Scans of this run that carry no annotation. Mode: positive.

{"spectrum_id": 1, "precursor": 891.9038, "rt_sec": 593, "mz_values": [576.498, 577.520, 578.522, 579.523, 580.529, 590.485, 591.494, 592.503, 602.516, 603.534, 604.536, 606.543, 611.463, 617.516, 618.517, 663.422, 856.752, 874.750], "intensity_values": [38, 67, 100, 55, 47, 12, 35, 58, 13, 20, 38, 12, 14, 40, 97, 10, 18, 74]}

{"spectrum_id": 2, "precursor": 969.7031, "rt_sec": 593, "mz_values": [195.037, 337.282, 339.285, 387.316, 603.540, 604.536, 622.496, 623.496, 624.513, 647.504, 648.497, 648.518, 652.538, 669.556, 934.792, 951.806, 952.759, 952.798], "intensity_values": [100, 17, 15, 15, 54, 97, 23, 26, 40, 47, 41, 31, 17, 22, 23, 21, 38, 46]}

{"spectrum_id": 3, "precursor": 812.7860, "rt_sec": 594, "mz_values": [184.075, 262.254, 264.268, 280.265, 341.306, 528.496, 528.518, 530.530, 556.544, 584.576, 584.597, 612.605, 614.621, 627.534, 810.097, 810.197, 810.242, 812.780], "intensity_values": [3, 18, 5, 1, 1, 1, 1, 4, 6, 2, 2, 7, 1, 7, 1, 1, 1, 100]}

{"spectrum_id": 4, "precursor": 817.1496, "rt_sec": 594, "mz_values": [184.075, 185.074, 185.085, 250.252, 262.252, 281.052, 284.302, 355.076, 517.417, 519.435, 519.471, 521.453, 573.502, 574.487, 599.494, 599.515, 601.506, 601.547], "intensity_values": [14, 5, 14, 11, 34, 36, 18, 67, 57, 100, 8, 73, 26, 17, 52, 84, 52, 26]}

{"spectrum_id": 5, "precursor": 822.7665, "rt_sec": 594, "mz_values": [521.449, 522.451, 523.459, 524.464, 525.471, 547.466, 548.468, 549.476, 550.477, 575.488, 576.496, 577.503, 579.517, 602.523, 603.525, 604.527, 605.531, 805.708], "intensity_values": [49, 92, 100, 82, 48, 28, 45, 60, 21, 27, 39, 54, 22, 28, 56, 63, 57, 42]}

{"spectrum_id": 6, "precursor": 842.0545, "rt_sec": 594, "mz_values": [262.256, 263.238, 263.255, 264.268, 265.271, 495.444, 523.477, 547.464, 558.546, 585.482, 585.588, 587.584, 601.520, 613.480, 615.513, 656.571, 823.622, 823.675], "intensity_values": [54, 17, 55, 100, 31, 21, 49, 42, 51, 17, 17, 29, 18, 18, 24, 18, 27, 27]}

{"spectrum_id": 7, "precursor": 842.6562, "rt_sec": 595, "mz_values": [233.191, 295.244, 313.254, 495.440, 521.457, 523.471, 543.438, 545.453, 547.473, 569.457, 575.504, 577.523, 597.491, 599.501, 601.521, 603.529, 625.518, 825.700], "intensity_values": [3, 7, 17, 100, 9, 6, 4, 10, 8, 34, 37, 5, 12, 6, 4, 8, 28, 19]}

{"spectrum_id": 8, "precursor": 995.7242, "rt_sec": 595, "mz_values": [116.971, 168.987, 195.037, 603.533, 647.507, 647.523, 648.511, 649.522, 650.520, 651.520, 674.517, 698.517, 698.546, 907.718, 977.676, 977.815, 978.753, 978.793], "intensity_values": [13, 10, 100, 10, 47, 8, 85, 60, 39, 8, 38, 13, 8, 38, 13, 39, 13, 20]}

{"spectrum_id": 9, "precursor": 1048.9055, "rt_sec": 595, "mz_values": [116.969, 195.037, 196.040, 252.268, 264.270, 282.279, 384.383, 401.295, 602.587, 604.608, 618.618, 620.597, 630.617, 632.639, 648.626, 1030.890, 1045.581, 1048.909], "intensity_values": [1, 14, 1, 1, 6, 1, 1, 1, 3, 1, 2, 1, 16, 3, 5, 1, 1, 100]}

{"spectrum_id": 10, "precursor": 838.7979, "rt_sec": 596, "mz_values": [262.252, 264.268, 523.471, 549.477, 551.502, 556.548, 558.455, 558.559, 579.539, 584.577, 599.486, 612.608, 653.540, 827.716, 836.026, 836.052, 836.148, 838.796], "intensity_values": [14, 9, 1, 1, 6, 6, 1, 5, 3, 5, 1, 3, 3, 1, 1, 2, 1, 100]}

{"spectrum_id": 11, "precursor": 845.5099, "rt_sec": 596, "mz_values": [263.238, 545.456, 546.461, 547.472, 548.475, 549.487, 550.490, 571.471, 572.475, 573.487, 574.492, 575.500, 576.503, 599.503, 600.507, 602.522, 827.712, 828.714], "intensity_values": [5, 8, 10, 93, 100, 9, 8, 9, 9, 9, 11, 9, 10, 51, 72, 6, 13, 39]}

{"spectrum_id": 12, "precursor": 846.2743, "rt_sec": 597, "mz_values": [545.454, 546.459, 547.472, 548.475, 549.482, 550.490, 571.470, 572.472, 573.484, 574.490, 575.501, 576.504, 599.500, 600.506, 601.515, 602.522, 810.706, 828.716], "intensity_values": [5, 10, 54, 100, 8, 9, 5, 10, 5, 10, 5, 9, 26, 66, 4, 6, 4, 37]}

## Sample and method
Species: Rattus norvegicus
Study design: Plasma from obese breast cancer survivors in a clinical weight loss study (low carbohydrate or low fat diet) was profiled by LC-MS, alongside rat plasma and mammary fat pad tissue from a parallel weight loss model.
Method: QTOF positive mode
Material: mammary gland fat pad
Study: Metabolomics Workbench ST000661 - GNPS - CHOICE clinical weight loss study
